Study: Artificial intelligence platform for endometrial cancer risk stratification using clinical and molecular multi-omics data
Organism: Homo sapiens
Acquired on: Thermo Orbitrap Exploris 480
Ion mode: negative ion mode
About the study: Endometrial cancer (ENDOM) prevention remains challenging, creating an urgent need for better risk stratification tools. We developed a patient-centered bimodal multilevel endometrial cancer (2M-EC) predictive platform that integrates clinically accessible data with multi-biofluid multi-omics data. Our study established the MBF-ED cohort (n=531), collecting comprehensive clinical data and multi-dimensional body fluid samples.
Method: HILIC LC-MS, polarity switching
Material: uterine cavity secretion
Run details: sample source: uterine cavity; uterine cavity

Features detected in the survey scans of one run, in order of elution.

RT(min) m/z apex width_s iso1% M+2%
5.36 163.025 5.2e6 17 - -
5.36 360.130 1.8e6 4 16 -
5.36 184.073 1.3e6 5 - -
5.36 294.039 9.6e5 5 - -
5.36 247.094 9.2e5 5 - -
5.36 140.083 8.4e5 5 - -
5.36 462.059 7.7e5 5 - -
5.36 284.045 6.7e5 21 - -
5.36 95.014 6.5e5 11 - -
5.36 227.067 6.0e5 11 - -
5.36 227.104 4.4e5 7 - -
5.36 99.009 4.2e5 20 - -
5.36 332.077 3.7e5 13 - -
5.37 286.060 3.2e6 6 10 -
5.37 237.092 1.7e6 5 - -
5.37 286.978 1.5e6 18 - -
5.37 143.035 1.0e6 11 - -
5.37 503.119 9.9e5 6 19 -
5.37 418.001 9.8e5 9 - -
5.37 244.130 8.3e5 8 - -
5.37 484.041 7.5e5 5 - -
5.37 283.068 6.7e5 5 - -
5.37 417.155 6.4e5 6 - -
5.37 83.014 5.4e5 11 - -
5.37 580.971 5.3e5 8 - -
5.37 202.072 4.9e5 7 - -
5.37 180.034 3.9e5 5 - -
5.37 728.394 3.8e5 4 52 -
5.37 675.095 3.7e5 3 - -
5.39 103.004 4.1e6 5 - -
5.39 71.014 3.0e6 4 - -
5.39 85.030 2.6e6 12 - -
5.39 364.092 1.5e6 14 11 -
5.39 195.051 7.4e5 16 - -
5.39 131.035 6.3e5 18 - -
5.39 203.067 6.3e5 7 - -
5.39 125.047 6.1e5 7 - -
5.39 168.053 4.9e5 5 - -
5.39 223.046 4.2e5 11 - -
5.39 605.315 4.2e5 4 - -
